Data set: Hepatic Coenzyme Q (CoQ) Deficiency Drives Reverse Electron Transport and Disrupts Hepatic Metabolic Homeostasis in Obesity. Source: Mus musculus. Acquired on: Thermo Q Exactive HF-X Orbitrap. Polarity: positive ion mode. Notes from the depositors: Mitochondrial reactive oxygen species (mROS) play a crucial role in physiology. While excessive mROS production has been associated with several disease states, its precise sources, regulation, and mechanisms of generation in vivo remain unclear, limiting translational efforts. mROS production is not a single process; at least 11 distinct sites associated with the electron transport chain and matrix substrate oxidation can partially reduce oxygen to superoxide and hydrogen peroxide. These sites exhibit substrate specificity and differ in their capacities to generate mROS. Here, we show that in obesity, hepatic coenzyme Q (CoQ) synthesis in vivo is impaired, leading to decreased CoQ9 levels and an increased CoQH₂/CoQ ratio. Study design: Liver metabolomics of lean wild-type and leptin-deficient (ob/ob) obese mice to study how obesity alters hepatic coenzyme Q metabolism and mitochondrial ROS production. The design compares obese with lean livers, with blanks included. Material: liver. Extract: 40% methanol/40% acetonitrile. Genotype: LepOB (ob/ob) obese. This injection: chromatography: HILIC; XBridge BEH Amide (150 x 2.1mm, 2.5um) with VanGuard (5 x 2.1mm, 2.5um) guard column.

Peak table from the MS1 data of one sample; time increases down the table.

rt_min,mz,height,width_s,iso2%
5.20,203.962,1.3e5,8,-
5.20,327.975,1.0e5,33,-
5.20,209.979,9.6e4,6,-
5.20,285.965,8.8e4,6,-
5.20,365.157,8.6e4,13,-
5.20,350.958,7.0e4,7,-
5.20,116.107,6.8e4,8,-
5.20,251.989,6.5e4,5,-
5.20,244.112,4.6e4,5,-
5.20,104.069,4.3e4,6,-
5.20,183.025,3.7e4,25,-
5.20,356.976,3.3e4,6,-
5.20,104.124,3.1e4,7,-
5.20,166.052,2.6e4,53,-
5.20,367.968,2.4e4,6,-
5.20,481.262,2.3e4,13,-
5.20,409.978,2.1e4,31,-
5.20,140.964,2.0e4,14,-
5.22,176.011,1.1e5,4,-
5.22,124.025,1.0e5,48,-
5.22,85.029,6.7e4,5,-
5.22,269.933,6.4e4,9,-
5.22,371.228,6.0e4,20,-
5.22,229.155,5.8e4,6,-
5.22,309.926,3.5e4,8,-
5.22,409.183,3.0e4,21,-
5.22,375.897,2.7e4,6,-
5.22,196.918,2.0e4,40,-
5.22,538.945,2.0e4,9,-
5.24,104.088,1.4e5,11,-
5.24,196.108,1.3e5,6,-
5.24,112.979,1.3e5,47,-
5.24,199.999,1.2e5,62,-
5.24,339.971,3.9e4,17,-
5.24,139.052,3.5e4,5,-
5.24,263.977,2.6e4,10,-
5.24,278.108,2.6e4,25,-
5.24,221.138,2.5e4,20,-
5.24,386.973,2.5e4,10,-
5.24,247.004,2.4e4,13,-
5.24,414.931,2.2e4,9,-
5.24,239.978,2.1e4,13,-
5.24,130.933,2.1e4,8,-
5.24,216.950,1.8e4,12,-
5.24,282.950,1.8e4,10,-
5.24,197.130,1.6e4,25,-
5.24,421.974,1.6e4,12,-
5.24,239.082,1.5e4,14,-
5.26,380.956,9.0e4,13,-
5.26,253.176,8.5e4,10,-
5.26,255.981,8.2e4,13,-
5.26,179.995,7.3e4,12,-
5.26,298.953,7.0e4,14,-
5.26,226.988,6.8e4,12,-
5.26,378.960,6.3e4,10,-
5.26,140.997,6.0e4,14,-
5.26,214.954,5.7e4,13,-
5.26,213.970,4.5e4,10,-
5.26,141.984,3.5e4,43,-
5.26,266.975,3.5e4,13,-
5.26,374.939,3.5e4,13,-
5.26,299.970,3.2e4,13,-
5.26,502.974,3.2e4,12,-
5.26,460.963,3.0e4,10,-
5.26,147.992,2.5e4,54,-
5.26,257.960,2.4e4,9,-
5.26,217.046,2.3e4,21,-
5.26,420.332,2.1e4,8,-
5.26,301.984,1.8e4,14,-
5.26,362.957,1.6e4,8,-
5.28,97.992,1.8e5,14,-
5.28,268.999,1.6e5,13,-
5.28,308.108,1.5e5,6,-
5.28,144.102,1.2e5,6,-
5.28,296.957,1.2e5,13,-
5.28,302.091,9.6e4,5,-
5.28,165.055,7.5e4,6,-
5.28,304.970,7.2e4,13,-
5.28,162.929,6.3e4,9,-
5.28,426.988,5.8e4,13,-
5.28,284.207,5.7e4,10,-
5.28,384.094,5.5e4,5,-
5.28,136.076,5.4e4,5,-
5.28,326.935,5.2e4,8,-
5.28,139.018,5.1e4,20,-
5.28,280.954,4.8e4,13,-
5.28,188.128,4.8e4,10,-
5.28,456.942,4.6e4,10,-
5.28,320.918,4.6e4,10,-
5.28,242.079,4.1e4,5,-
5.28,280.926,4.1e4,9,-
5.28,202.994,3.1e4,40,-
5.28,184.046,3.1e4,42,-
5.28,384.977,2.7e4,8,-
5.28,80.989,2.4e4,17,-
5.28,187.945,2.4e4,14,-
5.28,379.994,2.4e4,8,-
5.28,222.967,2.3e4,10,-
5.28,322.134,2.0e4,13,-
5.28,142.998,1.8e4,10,-
